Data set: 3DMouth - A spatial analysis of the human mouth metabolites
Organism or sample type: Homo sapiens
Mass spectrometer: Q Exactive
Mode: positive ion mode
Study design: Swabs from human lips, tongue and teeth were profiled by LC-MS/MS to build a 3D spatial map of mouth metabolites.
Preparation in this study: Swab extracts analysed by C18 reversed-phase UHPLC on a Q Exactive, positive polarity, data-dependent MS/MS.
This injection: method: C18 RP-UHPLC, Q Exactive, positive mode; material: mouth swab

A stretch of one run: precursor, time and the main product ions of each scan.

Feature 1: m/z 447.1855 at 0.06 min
#Peak m/z;rel. int. [%]
155.070;100
111.044;36
173.081;30
447.185;29
217.111;23
215.095;21
169.052;18
231.090;17
103.040;9
83.050;8
125.025;7
129.055;7
156.075;6
99.045;6
127.076;6
171.067;5
403.166;5
336.164;4

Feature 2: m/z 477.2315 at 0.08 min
#Peak m/z;rel. int. [%]
155.070;100
173.083;20
217.111;18
111.046;13
129.056;6
156.075;5
389.187;5
83.050;4
363.044;3
302.818;3
211.097;3
136.921;3
96.101;2
112.135;2

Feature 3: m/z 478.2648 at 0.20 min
#Peak m/z;rel. int. [%]
433.207;100
155.070;86
478.265;59
434.210;32
173.081;22
217.110;17
389.186;13
111.046;12
83.050;5
156.076;5
129.056;4
127.076;3
276.793;3
200.195;3
109.010;3
118.867;3
151.984;3
142.931;2

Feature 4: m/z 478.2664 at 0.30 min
#Peak m/z;rel. int. [%]
212.852;100
196.878;65
112.896;51
122.926;31
114.894;29
214.850;21
201.937;11
255.899;10
359.012;9
332.813;7
222.991;7
314.806;6
258.903;3
239.923;3
257.896;3
180.906;3
245.957;3
234.837;2

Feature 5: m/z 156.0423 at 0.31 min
#Peak m/z;rel. int. [%]
156.042;100
110.072;91
100.076;25
130.063;12
115.099;11
95.061;6
111.075;6
111.056;6
113.071;5
114.092;4
140.071;3
83.061;3
84.081;3
112.100;3
112.076;3
93.045;3
139.087;2
111.092;2

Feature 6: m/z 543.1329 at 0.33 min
#Peak m/z;rel. int. [%]
212.852;100
112.896;53
543.132;49
114.893;24
214.850;18
196.878;13
352.755;13
201.934;10
370.766;5
314.799;5
354.754;4
234.834;4
255.893;4
222.987;4
368.728;4
122.925;4
250.807;4
386.739;4

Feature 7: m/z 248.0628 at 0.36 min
#Peak m/z;rel. int. [%]
118.086;100
114.092;44
112.896;25
152.022;22
212.852;18
114.895;13
85.029;11
115.095;10
132.102;9
248.062;6
231.988;5
116.071;4
88.041;3
116.098;3
229.158;2
94.931;2
116.109;2
189.079;2

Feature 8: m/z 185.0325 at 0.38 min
#Peak m/z;rel. int. [%]
112.896;100
86.097;35
125.000;27
157.099;12
114.093;11
100.077;10
162.966;8
117.980;8
124.939;7
158.081;7
140.072;7
113.964;5
102.092;5
116.972;5
142.025;4
155.073;4
98.986;4
161.012;4

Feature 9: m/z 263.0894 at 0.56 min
#Peak m/z;rel. int. [%]
263.089;100
132.102;73
114.093;29
173.083;18
155.071;11
112.897;9
101.061;7
245.106;6
84.961;6
141.075;6
87.045;6
156.077;5
111.046;5
83.050;5
115.096;5
132.078;5
128.015;4

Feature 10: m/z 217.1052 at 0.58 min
#Peak m/z;rel. int. [%]
217.105;100
155.070;19
173.081;13
111.044;9
129.055;4
172.953;3
83.050;3
101.060;2
116.107;2
156.074;2
199.097;2
89.060;2
100.112;1
174.084;1
190.966;1
101.117;1
200.046;1
85.029;1

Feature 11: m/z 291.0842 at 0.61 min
#Peak m/z;rel. int. [%]
268.891;100
80.050;42
97.030;16
188.927;14
84.961;13
250.884;13
267.886;7
265.064;5
84.912;5
173.083;5
114.093;4
276.034;4
222.058;4
223.157;4
122.927;4
262.135;4
285.897;3
233.864;3

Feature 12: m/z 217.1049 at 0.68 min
#Peak m/z;rel. int. [%]
217.105;100
155.070;21
173.081;15
111.044;12
129.055;4
83.050;4
172.953;3
101.060;3
172.133;3
156.074;2
194.944;2
191.059;2
199.097;2
174.084;2
89.060;2
189.043;1
127.076;1
200.043;1

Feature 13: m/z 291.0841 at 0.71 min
#Peak m/z;rel. int. [%]
291.087;100
268.891;61
276.028;49
80.050;31
84.960;21
265.061;20
222.056;20
266.049;18
188.928;12
240.069;12
267.888;11
97.030;11
248.038;11
250.884;10
84.912;10
102.972;4
247.053;3
128.165;3

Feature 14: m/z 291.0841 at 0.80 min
#Peak m/z;rel. int. [%]
291.086;100
276.029;51
268.891;36
84.960;25
80.050;25
266.044;21
222.055;21
265.061;20
84.913;15
248.038;12
240.069;10
102.971;5
97.030;5
267.887;5
250.884;3
268.849;3
248.014;2
280.284;2

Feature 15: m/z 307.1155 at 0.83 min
#Peak m/z;rel. int. [%]
263.022;100
84.045;52
262.015;43
130.050;38
281.037;36
280.030;32
238.031;17
179.051;15
295.016;14
231.047;13
264.009;12
155.072;8
262.982;8
237.022;7
235.023;6
131.047;6
89.965;6
244.008;6

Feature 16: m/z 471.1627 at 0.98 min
#Peak m/z;rel. int. [%]
471.163;100
404.880;1

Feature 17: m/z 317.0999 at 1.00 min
#Peak m/z;rel. int. [%]
216.123;100
176.095;26
159.067;26
217.128;23
102.092;12
115.040;7
81.071;6
187.061;6

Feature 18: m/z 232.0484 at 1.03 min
#Peak m/z;rel. int. [%]
171.065;100
232.049;42
100.076;41
85.029;41
128.071;38
208.959;36
206.121;28
145.078;20
210.952;20
111.045;10
87.045;9
173.084;7
132.070;6
145.051;6
129.056;6
178.951;6
98.061;6
191.937;6

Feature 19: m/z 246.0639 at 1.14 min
#Peak m/z;rel. int. [%]
114.092;100
158.118;23
246.064;20
115.096;7
224.931;5
124.088;4
237.912;4
118.087;3
155.071;3
111.045;2
159.122;2

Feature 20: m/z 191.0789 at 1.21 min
#Peak m/z;rel. int. [%]
167.977;100
173.081;95
149.071;76
139.982;62
116.966;52
101.060;46
111.044;41
155.072;34
191.081;31
129.055;29
147.094;20
175.087;20
105.965;16
83.050;15
175.051;14
168.981;13
163.028;12
174.084;12

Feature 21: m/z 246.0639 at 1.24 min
#Peak m/z;rel. int. [%]
114.092;100
246.064;42
158.117;23
115.095;15
188.070;13
203.023;8
146.062;6
155.072;6
237.912;5
224.931;5
185.015;5
118.088;4
111.045;3
85.030;2
231.091;2
84.961;2
124.088;2

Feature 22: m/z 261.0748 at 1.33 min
#Peak m/z;rel. int. [%]
155.070;100
173.081;31
114.092;24
111.044;20
100.076;14
158.120;11
149.025;11
83.051;10
217.033;10
129.056;9
127.077;9
156.076;8
174.000;7
84.961;4
244.075;4
89.061;4
113.061;4
237.912;3

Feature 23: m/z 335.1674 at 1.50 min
#Peak m/z;rel. int. [%]
335.168;100
214.060;2
179.866;1
221.175;1
80.901;1

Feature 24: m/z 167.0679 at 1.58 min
#Peak m/z;rel. int. [%]
126.092;100
84.960;41
116.966;27
139.982;21
102.971;11
127.076;10
149.073;8
167.070;7
123.093;6
144.963;6
120.982;6
124.076;4
141.041;4
109.066;4
127.097;3
105.964;3
139.053;3
115.972;2

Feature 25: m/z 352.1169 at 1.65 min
#Peak m/z;rel. int. [%]
352.117;100
155.072;3
103.077;2
123.093;2

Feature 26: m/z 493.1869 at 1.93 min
#Peak m/z;rel. int. [%]
259.075;100
259.142;22
260.079;14
233.097;9
185.058;7
277.086;7
163.057;6
261.143;5
189.070;5
187.057;4
215.052;4
257.131;4
259.038;3
260.150;3
258.092;3
233.063;2

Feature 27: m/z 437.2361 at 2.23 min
#Peak m/z;rel. int. [%]
437.235;100
436.222;1

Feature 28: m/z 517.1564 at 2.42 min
#Peak m/z;rel. int. [%]
301.059;100
319.070;35
302.063;15
320.073;5
273.064;4
229.038;2

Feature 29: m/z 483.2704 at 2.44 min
#Peak m/z;rel. int. [%]
167.081;100
83.086;20
249.160;13
149.071;13
168.085;10
193.097;3
121.076;3
250.163;3

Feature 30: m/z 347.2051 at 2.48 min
#Peak m/z;rel. int. [%]
347.204;100
88.076;7
262.118;3
213.110;2
240.076;1
331.154;1
238.081;1
155.072;1
